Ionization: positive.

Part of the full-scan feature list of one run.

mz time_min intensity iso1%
191.023 1.42 1.8e1 -
302.971 1.43 1.2e1 -
102.054 1.43 1.1e1 -
433.976 1.44 2.5e1 -
134.043 1.44 1.2e1 -
358.959 1.44 1.1e1 -
435.954 1.45 2.7e1 -
145.015 1.45 1.2e1 -
104.053 1.45 3.7e1 -
104.108 1.46 2.7e1 -
273.949 1.46 1.7e1 -
419.965 1.47 3.0e1 -
130.972 1.47 2.0e1 -
463.984 1.47 2.0e1 -
175.027 1.47 2.0e1 -
466.982 1.47 1.7e1 -
329.932 1.50 1.5e1 -
443.963 1.50 1.5e1 -
263.964 1.51 2.7e1 -
230.998 1.51 2.2e1 -
450.981 1.51 4.8e1 -
125.024 1.51 4.3e1 -
222.063 1.51 3.5e1 -
189.122 1.51 1.5e1 -
143.036 1.52 4.6e1 -
141.022 1.52 3.7e1 -
461.981 1.52 2.4e1 -
187.028 1.52 1.9e1 -
222.067 1.53 3.7e1 -
104.111 1.53 2.8e1 -
223.063 1.53 1.2e1 -
114.974 1.53 1.1e1 -
113.024 1.54 4.9e1 -
462.980 1.54 4.8e1 -
451.984 1.54 2.5e1 -
394.988 1.55 3.8e1 -
442.973 1.56 3.0e1 -
431.951 1.56 2.0e1 -
140.003 1.56 1.5e1 -
396.004 1.56 1.4e1 -
187.108 1.56 1.2e1 -
189.044 1.56 9.8e0 -
409.021 1.56 2.6e1 -
391.984 1.56 2.5e1 -
189.126 1.56 2.0e1 -
111.010 1.57 4.7e1 -
263.959 1.57 3.4e1 -
420.983 1.57 1.9e1 -
247.136 1.57 1.7e1 -
230.992 1.58 3.7e1 -
287.979 1.58 3.0e1 -
277.032 1.58 1.6e1 -
408.004 1.59 1.5e1 -
157.015 1.60 4.5e1 -
147.030 1.60 2.7e1 -
426.008 1.60 1.1e1 -
201.959 1.62 3.4e1 -
335.953 1.62 2.9e1 -
406.145 1.62 1.7e1 -
229.157 1.63 2.3e1 -
189.041 1.63 1.2e1 -
175.111 1.63 1.1e1 -
337.092 1.64 3.2e1 -
184.999 1.65 1.2e1 -
104.108 1.67 1.6e1 -
159.976 1.67 9.6e0 -
261.059 1.67 3.0e1 -
337.587 1.67 1.4e1 -
187.115 1.67 1.3e1 -
247.049 1.67 1.3e1 -
281.050 1.68 1.1e1 -
322.086 1.69 1.4e1 -
117.938 1.70 1.8e1 -
326.968 1.71 1.5e1 -
228.969 1.72 5.1e1 -
211.968 1.72 2.7e1 -
129.021 1.72 1.8e1 -
256.970 1.72 1.6e1 -
111.028 1.72 1.4e1 -
143.959 1.73 2.1e1 -
365.110 1.74 1.6e1 -
346.126 1.74 1.4e1 -
673.181 1.75 2.4e1 -
115.040 1.76 1.3e1 -
127.042 1.76 1.3e1 -
114.973 1.76 1.3e1 -
104.106 1.77 9.1e0 -
256.142 1.78 1.5e1 -
166.062 1.78 3.9e1 -
440.044 1.78 9.1e0 -
292.136 1.79 1.8e1 -
143.034 1.79 1.2e1 -
124.050 1.80 4.3e1 -
169.016 1.80 1.3e1 -
696.070 1.82 4.8e1 -
313.576 1.82 2.1e1 -
290.571 1.82 1.8e1 -
385.090 1.83 3.8e1 -
172.062 1.83 1.2e1 -
391.019 1.83 1.0e1 -
245.074 1.83 1.6e1 -
130.969 1.84 4.1e1 -
229.155 1.84 3.0e1 -
139.004 1.84 1.3e1 -
186.960 1.85 1.9e1 -
117.936 1.88 1.3e1 -
666.069 1.89 4.5e1 -
409.078 1.89 1.9e1 -
524.207 1.89 1.7e1 -
361.006 1.89 1.7e1 -
298.569 1.89 2.6e1 -
667.091 1.89 2.0e1 -
334.037 1.89 1.1e1 -
319.985 1.89 1.1e1 -
115.967 1.89 1.1e1 -
355.076 1.90 4.5e1 -
119.051 1.90 4.4e1 -
219.132 1.90 3.4e1 -
347.055 1.90 2.9e1 -
328.152 1.90 1.9e1 -
189.960 1.91 3.9e1 -
538.130 1.91 2.9e1 -
221.095 1.91 1.9e1 -
184.090 1.91 9.2e0 -
217.954 1.92 4.8e1 -
189.956 1.92 4.4e1 -
241.157 1.92 4.3e1 -
169.017 1.96 4.2e1 -
252.076 1.97 1.1e1 -
247.131 2.00 2.7e1 -
229.157 2.00 3.3e1 -
241.152 2.02 2.8e1 -
233.151 2.05 4.4e1 -
111.021 2.05 1.4e1 -
116.074 2.06 2.2e1 -
156.966 2.06 9.1e0 -
139.021 2.07 1.3e1 -
130.970 2.08 3.9e1 -
143.963 2.10 1.1e1 -
241.157 2.11 1.9e1 -
307.085 2.11 1.1e1 -
112.962 2.13 1.2e1 -
143.958 2.15 1.1e1 -
117.938 2.16 1.2e1 -
275.117 2.16 1.2e1 -
111.020 2.17 2.4e1 -
111.985 2.19 1.5e1 -
158.003 2.20 1.1e1 -
117.932 2.22 1.1e1 -
568.139 2.22 4.4e1 -
128.953 2.23 4.5e1 -
145.933 2.23 2.0e1 -
173.080 2.25 1.8e1 -
189.125 2.25 1.0e1 -
150.052 2.26 1.7e1 -
128.956 2.27 4.7e1 -
335.136 2.28 3.6e1 -
114.969 2.28 1.2e1 -
160.078 2.29 2.2e1 -
538.129 2.33 3.9e1 -
109.027 2.33 1.1e1 -
141.056 2.33 1.0e1 -
128.953 2.33 5.0e1 -
143.958 2.33 1.5e1 -
347.198 2.33 1.1e1 -
189.125 2.34 5.0e1 -
145.932 2.36 1.4e1 -
319.101 2.36 1.2e1 -
283.132 2.37 3.7e1 -
325.092 2.38 1.9e1 -
348.165 2.38 1.0e1 -
215.138 2.39 1.9e1 -
112.015 2.39 1.0e1 -
217.158 2.41 4.9e1 -
166.084 2.41 1.0e1 -
376.170 2.42 1.3e1 -
241.882 2.42 1.0e1 -
111.024 2.43 2.1e1 -
114.970 2.44 1.4e1 -
117.937 2.44 1.4e1 -
143.069 2.45 1.2e1 -
115.963 2.46 1.2e1 -
186.960 2.47 3.3e1 -
169.054 2.47 2.8e1 -
215.144 2.47 1.8e1 -
171.149 2.50 1.2e1 -
115.968 2.51 1.5e1 -
304.160 2.51 1.0e1 -
158.008 2.55 1.2e1 -
149.061 2.57 4.3e1 -
103.057 2.57 3.6e1 -
549.155 2.57 1.8e1 -
159.964 2.60 1.3e1 -
179.076 2.60 2.1e1 -
137.064 2.61 4.2e1 -
158.003 2.64 1.3e1 -
186.956 2.65 2.6e1 -
117.937 2.65 1.2e1 -
398.158 2.65 1.0e1 -
143.119 2.65 9.1e0 -
111.981 2.66 1.2e1 -
154.974 2.66 1.0e1 -
203.142 2.68 4.9e1 -
261.044 2.68 2.9e1 -
355.101 2.68 2.5e1 -
195.129 2.68 2.3e1 -
100.508 2.70 1.2e1 -
112.016 2.71 1.7e1 -
242.103 2.73 5.0e1 -
171.995 2.74 1.2e1 -
143.958 2.74 1.0e1 -
331.196 2.76 1.2e1 -
112.961 2.76 1.3e1 -
102.091 2.77 1.0e1 -
115.966 2.78 1.7e1 -
360.218 2.78 1.3e1 -
130.013 2.78 1.1e1 -
139.023 2.78 1.1e1 -
171.032 2.79 1.8e1 -
186.956 2.80 3.1e1 -
145.932 2.80 1.7e1 -
516.231 2.81 2.4e1 -
114.971 2.82 1.5e1 -
154.996 2.83 1.1e1 -
346.201 2.85 1.5e1 -
139.986 2.85 1.0e1 -
158.007 2.86 1.4e1 -
110.018 2.86 1.0e1 -
143.963 2.86 1.0e1 -
132.103 2.87 2.5e1 -
112.019 2.90 9.6e0 -
115.968 2.91 1.5e1 -
184.987 2.91 1.0e1 -
235.145 2.92 2.8e1 -
114.968 2.92 1.3e1 -
344.184 2.92 1.0e1 -
141.964 2.93 4.2e1 -
363.165 2.93 2.6e1 -
470.146 2.93 1.2e1 -
117.938 2.94 1.5e1 -
247.138 2.95 2.0e1 -
350.075 2.95 1.6e1 -
135.103 2.96 1.3e1 -
186.961 2.97 3.4e1 -
229.158 2.97 2.2e1 -
332.219 2.98 2.2e1 -
114.972 2.98 1.6e1 -
156.969 3.00 1.3e1 -
235.066 3.01 2.2e1 -
115.965 3.01 1.7e1 -
139.028 3.02 1.0e1 -
169.983 3.04 1.1e1 -
261.137 3.05 2.4e1 -
112.016 3.05 1.0e1 -
145.933 3.06 1.6e1 -
141.961 3.08 5.1e1 -
111.020 3.09 3.7e1 -
186.959 3.10 3.6e1 -
231.173 3.11 5.1e1 -
111.985 3.11 1.5e1 -
171.994 3.11 1.0e1 -
114.974 3.12 1.4e1 -
117.938 3.12 1.3e1 -
159.968 3.12 1.2e1 -
156.973 3.12 9.9e0 -
112.015 3.13 1.0e1 -
157.090 3.13 9.7e0 -
100.508 3.17 1.2e1 -
145.929 3.18 1.8e1 -
116.069 3.19 9.1e0 -
146.062 3.22 3.6e1 -
130.064 3.22 1.6e1 -
192.067 3.23 2.5e1 -
190.086 3.24 1.7e1 -
483.047 3.25 5.1e1 -
443.045 3.25 1.5e1 -
302.123 3.26 1.3e1 -
112.962 3.26 1.2e1 -
743.201 3.27 1.5e1 27
159.962 3.28 1.1e1 -
728.212 3.30 1.1e1 -
374.233 3.31 3.7e1 -
338.094 3.33 2.7e1 -
441.107 3.34 2.5e1 -
145.933 3.34 1.4e1 -
158.006 3.34 1.0e1 -
261.149 3.35 3.8e1 -
283.175 3.35 2.1e1 -
156.964 3.35 1.1e1 -
460.253 3.35 1.0e1 -
757.208 3.36 3.5e1 -
111.021 3.36 3.4e1 -
190.051 3.40 4.1e1 15
581.163 3.40 2.1e1 -
599.158 3.41 3.1e1 -
552.253 3.42 1.9e1 -
186.957 3.42 3.1e1 -
139.027 3.42 1.2e1 -
115.964 3.43 1.5e1 -
114.972 3.44 1.3e1 -
259.119 3.44 1.1e1 -
147.047 3.46 4.6e1 -
139.023 3.48 1.3e1 -
436.168 3.48 9.1e0 -
258.887 3.49 1.1e1 -
171.995 3.49 1.0e1 -
583.171 3.52 1.8e1 -
143.964 3.52 1.4e1 -
158.005 3.53 1.3e1 -
186.961 3.53 3.5e1 -
111.987 3.53 1.5e1 -
156.969 3.53 1.1e1 -
145.930 3.56 1.5e1 -
169.980 3.56 1.1e1 -
117.092 3.57 3.4e1 -
457.114 3.58 2.4e1 -
403.217 3.58 1.0e1 -
112.019 3.59 1.2e1 -
100.506 3.59 1.2e1 -
227.092 3.62 1.1e1 -
681.076 3.63 4.7e1 -
604.125 3.63 4.2e1 -
614.151 3.63 2.4e1 -
338.552 3.63 2.4e1 -
724.057 3.63 1.6e1 -
636.083 3.63 1.5e1 -
680.064 3.64 4.1e1 -
318.035 3.64 1.6e1 -
112.015 3.64 1.2e1 -
615.143 3.64 1.2e1 -
155.000 3.64 9.1e0 -
438.186 3.65 4.3e1 -
130.161 3.65 2.3e1 -
112.961 3.66 1.4e1 -
115.968 3.67 1.7e1 -
391.098 3.69 2.2e1 -
114.974 3.69 9.1e0 -
401.162 3.72 4.8e1 -
171.993 3.72 1.1e1 -
147.046 3.73 2.8e1 -
773.216 3.73 2.7e1 -
117.961 3.73 1.0e1 -
744.207 3.74 2.1e1 -
115.964 3.74 1.8e1 -
112.018 3.74 1.4e1 -
141.962 3.75 4.3e1 -
112.959 3.75 1.5e1 -
111.976 3.75 1.9e1 -
159.966 3.75 1.2e1 -
667.859 3.76 1.8e1 -
158.004 3.77 1.4e1 -
408.184 3.78 2.5e1 -
452.169 3.80 2.7e1 -
339.547 3.81 1.3e1 -
908.655 3.81 1.1e1 -
139.020 3.81 1.0e1 -
1795.355 3.81 4.9e1 68
609.108 3.81 3.6e1 -
683.081 3.81 3.3e1 -
1185.265 3.81 3.2e1 -
461.110 3.81 2.7e1 -
924.134 3.81 2.5e1 108
1214.710 3.81 1.5e1 -
288.017 3.82 1.0e1 -
1217.207 3.83 4.7e1 -
338.547 3.83 4.4e1 -
1164.283 3.83 2.4e1 -
615.129 3.83 1.9e1 -
599.111 3.83 1.7e1 -
725.074 3.83 1.0e1 -
675.082 3.84 1.9e1 -
371.222 3.85 2.4e1 -
732.049 3.85 1.4e1 -
727.211 3.86 4.7e1 -
409.191 3.87 1.9e1 -
629.138 3.87 1.5e1 -
608.604 3.88 2.8e1 50
461.118 3.88 2.4e1 -
1163.309 3.88 2.4e1 -
605.141 3.88 1.7e1 -
406.170 3.89 3.4e1 -
318.036 3.89 2.6e1 -
602.119 3.89 1.5e1 -
683.072 3.89 1.4e1 -
1199.257 3.90 4.6e1 -
422.160 3.90 4.3e1 -
619.092 3.90 3.5e1 -
595.147 3.90 2.2e1 -
593.125 3.91 2.4e1 -
1185.244 3.91 1.1e1 -
901.136 3.91 1.0e1 -
592.614 3.92 2.1e1 -
169.979 3.92 1.5e1 -
139.027 3.92 9.1e0 -
209.155 3.93 4.9e1 -
385.130 3.93 3.4e1 -
1232.220 3.93 1.0e1 -
186.961 3.94 3.3e1 -
610.350 3.94 2.1e1 -
663.075 3.94 2.0e1 -
